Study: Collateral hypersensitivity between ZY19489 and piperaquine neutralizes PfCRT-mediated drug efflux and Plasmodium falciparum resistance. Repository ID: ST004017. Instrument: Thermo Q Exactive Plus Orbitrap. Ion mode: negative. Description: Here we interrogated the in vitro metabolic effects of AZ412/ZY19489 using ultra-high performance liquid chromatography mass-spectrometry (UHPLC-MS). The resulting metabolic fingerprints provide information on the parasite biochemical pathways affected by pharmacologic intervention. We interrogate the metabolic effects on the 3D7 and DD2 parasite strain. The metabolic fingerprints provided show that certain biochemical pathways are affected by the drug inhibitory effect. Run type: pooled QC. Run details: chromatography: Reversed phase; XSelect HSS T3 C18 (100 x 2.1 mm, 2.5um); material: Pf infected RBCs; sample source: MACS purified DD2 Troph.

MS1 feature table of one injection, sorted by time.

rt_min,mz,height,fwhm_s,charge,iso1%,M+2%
16.44,298.239,1.2e5,10,1,19,7
16.45,292.139,6.7e4,7,-,-,-
16.50,397.308,1.6e5,9,1,25,-
16.50,316.141,1.3e5,10,-,-,-
16.50,284.224,1.2e5,12,1,20,-
16.51,260.151,7.4e4,28,1,14,-
16.52,415.319,1.0e5,12,1,24,-
16.52,273.182,8.6e4,9,1,16,-
16.54,250.182,9.7e4,8,1,19,-
16.55,594.006,8.2e4,7,1,13,-
16.57,285.255,1.1e5,13,1,17,-
16.57,345.276,9.2e4,24,1,21,-
16.58,358.224,1.2e5,16,1,19,-
16.58,432.261,8.5e4,7,1,22,-
16.58,515.407,7.7e4,9,1,34,-
16.63,273.113,5.1e5,8,1,9,16
16.63,265.127,4.5e5,10,1,9,-
16.63,272.117,3.7e5,9,1,9,19
16.63,327.199,3.0e5,6,1,18,-
16.63,264.131,2.1e5,10,1,9,20
16.63,388.271,1.9e5,10,1,21,-
16.63,317.120,1.1e5,9,-,-,-
16.63,341.195,1.1e5,6,1,20,13
16.63,316.124,1.0e5,9,-,-,-
16.63,333.193,9.7e4,9,1,19,-
16.63,271.121,9.7e4,9,-,-,-
16.63,357.049,9.4e4,8,1,11,-
16.63,287.129,8.2e4,9,1,12,-
16.63,326.203,7.0e4,6,-,-,-
16.64,535.085,2.3e5,7,2,38,-
16.65,517.423,1.8e5,7,1,33,5
16.65,446.350,7.5e4,7,1,28,-
16.66,296.187,2.8e5,8,1,17,-
16.68,392.265,1.5e5,11,1,14,-
16.69,261.135,1.4e5,8,1,13,-
16.74,256.156,1.6e5,9,1,15,-
16.74,395.292,6.8e4,14,1,23,-
16.75,300.218,1.1e5,10,1,17,-
16.76,282.148,2.0e5,9,1,13,34
16.76,360.182,2.0e5,9,1,12,9
16.76,359.186,1.5e5,9,1,11,16
16.76,272.168,9.9e4,12,1,16,-
16.76,292.177,7.0e4,10,1,15,-
16.76,350.219,6.8e4,9,1,18,-
16.77,387.287,8.4e4,11,1,23,-
16.79,264.245,6.9e4,12,1,19,-
16.80,300.182,9.3e4,11,1,15,-
16.82,287.198,3.8e5,13,1,15,-
16.87,268.229,1.9e5,20,1,19,-
16.88,357.313,5.4e5,24,1,24,2
16.90,259.167,3.4e5,7,-,-,-
16.93,259.167,3.7e5,7,1,13,-
16.93,808.120,1.3e5,7,1,26,-
16.95,359.126,1.4e5,7,1,20,-
16.95,328.250,6.7e4,9,1,21,-
16.98,279.107,6.7e4,7,-,-,-
17.03,413.339,1.2e5,13,1,24,-
17.04,294.133,1.5e5,8,1,17,-
17.05,459.309,8.5e4,8,1,23,-
17.07,634.322,4.0e5,9,1,31,7
17.07,317.158,3.9e5,8,1,9,25
17.10,302.198,3.4e5,14,1,16,-
17.10,326.198,1.7e5,10,1,20,-
17.16,262.038,2.8e5,88,-,-,-
17.16,285.255,2.1e5,13,1,18,-
17.16,345.276,1.7e5,17,1,20,-
17.17,355.261,4.1e5,9,1,21,-
17.20,258.135,1.6e5,10,1,13,-
17.24,254.140,3.9e5,8,1,15,-
17.25,268.119,2.6e5,6,1,14,-
17.26,391.268,8.2e4,8,1,15,39
17.27,392.264,1.8e5,8,1,17,-
17.27,401.339,1.0e5,18,1,23,-
17.29,404.287,8.8e4,11,-,-,-
17.31,407.283,2.8e5,8,-,-,-
17.31,268.192,1.3e5,9,1,15,-
17.31,382.258,8.6e4,8,1,18,-
17.31,434.272,8.2e4,8,1,17,-
17.33,503.388,9.8e4,6,1,32,-
17.33,459.381,9.5e4,6,1,25,-
17.33,250.182,8.6e4,8,1,16,-
17.34,317.245,2.4e5,8,1,19,-
17.36,334.147,7.3e4,9,-,-,-
17.36,333.151,7.0e4,10,-,-,-
17.38,303.193,8.8e4,12,-,-,-
17.39,324.255,2.5e5,8,1,22,-
17.39,529.423,1.5e5,8,1,33,-
17.40,403.282,1.3e5,6,-,-,-
17.41,274.166,6.2e5,9,1,14,-
17.41,342.229,3.2e5,9,1,21,-
17.41,264.138,1.9e5,8,1,10,32
17.41,362.178,9.1e4,8,1,13,27
17.42,310.239,6.7e5,7,1,19,2
17.42,294.170,1.4e5,10,1,12,-
17.42,388.271,8.5e4,8,1,23,-
17.42,361.181,7.0e4,8,-,-,-
17.43,499.413,1.9e5,8,1,30,-
17.45,429.370,1.4e5,13,1,25,-
17.46,332.262,2.2e5,13,1,17,11
17.46,352.248,7.9e4,14,1,21,-
